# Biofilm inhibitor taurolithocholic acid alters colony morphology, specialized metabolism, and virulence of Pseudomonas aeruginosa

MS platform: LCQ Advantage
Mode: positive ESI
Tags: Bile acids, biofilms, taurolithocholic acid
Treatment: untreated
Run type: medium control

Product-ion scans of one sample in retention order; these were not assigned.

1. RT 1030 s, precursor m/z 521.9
[333.5;0.07 | 351.3;0.12 | 395.5;0.48 | 408.8;0.04 | 409.6;1.00 | 521.9;0.09]

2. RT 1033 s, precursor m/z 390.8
[112.6;0.06 | 148.9;1.00 | 166.6;0.51 | 259.0;0.05 | 260.3;0.24 | 278.6;0.76]

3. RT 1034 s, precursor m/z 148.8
[92.9;0.03 | 105.0;0.02 | 106.5;0.01 | 109.0;0.02 | 116.0;0.01 | 129.8;0.04 | 130.7;0.05 | 131.9;0.03 | 148.9;1.00]

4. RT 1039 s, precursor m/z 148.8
[86.7;0.03 | 101.7;0.01 | 106.6;0.04 | 112.7;0.03 | 120.7;0.05 | 130.7;0.09 | 131.8;0.01 | 148.9;1.00]

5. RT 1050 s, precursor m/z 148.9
[69.8;0.02 | 72.6;0.03 | 89.6;0.01 | 104.7;0.04 | 116.6;0.03 | 129.9;0.04 | 130.6;0.09 | 148.8;1.00]

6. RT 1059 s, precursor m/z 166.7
[83.8;0.03 | 95.0;0.05 | 96.9;0.03 | 106.7;0.04 | 120.4;0.11 | 124.9;0.03 | 134.3;0.03 | 138.5;0.07 | 147.8;0.04 | 148.7;0.62 | 166.8;1.00]

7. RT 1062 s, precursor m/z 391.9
[112.5;0.07 | 148.9;0.81 | 166.7;0.31 | 260.3;0.71 | 277.9;0.06 | 278.6;1.00]

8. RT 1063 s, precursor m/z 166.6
[83.7;0.08 | 104.7;0.06 | 106.8;0.10 | 110.7;0.08 | 120.7;0.04 | 122.8;0.04 | 134.4;0.07 | 137.0;0.05 | 138.7;0.11 | 148.8;0.80 | 166.9;1.00]

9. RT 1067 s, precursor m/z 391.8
[112.4;0.05 | 148.8;0.72 | 166.7;0.30 | 259.6;0.17 | 260.5;0.47 | 278.6;1.00]

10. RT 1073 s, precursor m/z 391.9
[112.3;0.07 | 148.9;0.67 | 166.7;0.26 | 260.3;0.61 | 278.6;1.00]

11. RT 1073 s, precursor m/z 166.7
[104.7;0.19 | 120.9;0.07 | 137.8;0.04 | 138.7;0.06 | 148.7;0.75 | 166.8;1.00]

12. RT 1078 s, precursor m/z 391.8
[148.9;0.63 | 166.7;0.35 | 259.8;0.18 | 260.5;0.41 | 277.8;0.06 | 278.6;1.00]

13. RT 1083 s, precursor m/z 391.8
[112.4;0.08 | 148.9;0.77 | 166.6;0.28 | 259.7;0.14 | 260.5;0.49 | 278.6;1.00]

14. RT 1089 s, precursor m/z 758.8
[280.9;0.18 | 282.0;0.04 | 298.4;0.85 | 299.5;0.16 | 354.8;0.07 | 358.5;0.25 | 359.4;0.04 | 428.7;0.61 | 429.8;0.05 | 502.0;0.04 | 502.7;1.00 | 503.8;0.24 | 740.7;0.11 | 758.7;0.04]

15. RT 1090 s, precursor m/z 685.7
[354.8;0.09 | 355.9;0.06 | 358.5;0.10 | 359.5;0.09 | 360.5;0.05 | 428.8;0.53 | 429.8;1.00 | 430.8;0.29 | 445.8;0.06 | 667.5;0.06]

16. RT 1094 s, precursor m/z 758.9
[280.8;0.22 | 282.3;0.10 | 298.4;1.00 | 299.5;0.25 | 358.4;0.14 | 359.5;0.09 | 428.7;0.42 | 429.8;0.17 | 502.7;0.65 | 503.7;0.29 | 740.7;0.14 | 758.7;0.05]

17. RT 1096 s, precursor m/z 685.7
[354.8;0.07 | 355.8;0.13 | 357.8;0.05 | 358.6;0.12 | 359.6;0.15 | 360.4;0.09 | 428.8;0.67 | 429.8;1.00 | 430.8;0.25 | 445.7;0.06 | 667.6;0.06]

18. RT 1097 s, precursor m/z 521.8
[297.7;0.04 | 333.6;0.08 | 350.7;0.05 | 351.5;0.08 | 395.5;0.63 | 408.5;0.05 | 409.6;1.00 | 521.9;0.12]

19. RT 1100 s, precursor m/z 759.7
[266.7;0.14 | 280.8;0.17 | 298.5;0.80 | 299.6;0.61 | 354.9;0.12 | 358.5;0.20 | 359.5;0.09 | 428.8;0.44 | 429.8;0.38 | 430.7;0.16 | 502.7;0.52 | 503.6;1.00 | 504.8;0.20 | 741.6;0.29]

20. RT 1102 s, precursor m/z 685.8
[354.7;0.13 | 355.7;0.13 | 356.7;0.10 | 358.4;0.22 | 359.5;0.11 | 360.6;0.19 | 428.8;0.80 | 429.8;1.00 | 430.7;0.88 | 445.7;0.06 | 446.6;0.06 | 667.6;0.08 | 683.9;0.05 | 685.8;0.18]

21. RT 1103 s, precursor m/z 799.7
[589.9;0.35 | 642.2;0.70 | 650.9;0.33 | 658.0;0.26 | 663.8;0.15 | 669.0;0.46 | 671.9;0.19 | 696.9;1.00 | 711.6;0.37 | 716.0;0.17 | 766.0;0.51 | 768.7;0.57 | 778.2;0.14 | 790.9;0.67]

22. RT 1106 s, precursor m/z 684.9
[284.7;0.08 | 354.9;0.16 | 358.3;0.25 | 359.4;0.05 | 428.1;0.05 | 428.8;1.00 | 429.8;0.74 | 447.0;0.05 | 666.8;0.06 | 683.1;0.05 | 684.9;0.30]

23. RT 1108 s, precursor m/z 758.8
[266.8;0.09 | 280.9;0.12 | 282.7;0.07 | 297.7;0.08 | 298.4;0.99 | 299.5;0.20 | 354.8;0.11 | 358.2;0.23 | 359.4;0.10 | 428.8;0.61 | 429.7;0.22 | 502.7;1.00 | 503.7;0.30 | 740.6;0.14]

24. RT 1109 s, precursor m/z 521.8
[297.0;0.33 | 298.3;0.59 | 299.5;0.62 | 300.5;0.46 | 301.5;0.05 | 504.8;1.00 | 506.2;0.13]

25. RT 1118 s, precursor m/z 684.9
[354.8;0.15 | 358.3;0.14 | 359.5;0.10 | 428.8;1.00 | 429.7;0.65 | 684.9;0.11]

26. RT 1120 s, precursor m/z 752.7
[423.1;0.47 | 429.9;0.44 | 566.9;0.21 | 607.1;0.47 | 633.0;0.25 | 638.2;0.51 | 645.4;0.37 | 686.2;0.40 | 692.8;0.10 | 721.2;0.09 | 752.7;1.00]

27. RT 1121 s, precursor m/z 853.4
[462.5;0.40 | 531.9;0.21 | 610.1;1.00 | 632.1;0.85 | 727.1;0.65 | 759.4;0.93 | 773.8;0.15 | 793.2;0.20]

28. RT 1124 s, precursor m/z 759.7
[280.8;0.10 | 298.5;1.00 | 299.5;0.35 | 300.5;0.07 | 354.7;0.10 | 358.4;0.10 | 359.4;0.08 | 428.8;0.40 | 429.8;0.42 | 430.5;0.07 | 502.7;0.40 | 503.7;0.86 | 504.7;0.13 | 741.5;0.14]

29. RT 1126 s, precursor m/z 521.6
[297.6;0.04 | 333.6;0.07 | 350.6;0.07 | 351.4;0.04 | 395.5;0.52 | 409.6;1.00]

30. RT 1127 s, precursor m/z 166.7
[106.7;0.03 | 119.8;0.08 | 120.9;0.03 | 124.8;0.03 | 134.6;0.08 | 138.6;0.11 | 148.7;0.64 | 150.0;0.03 | 165.1;0.07 | 166.8;1.00]
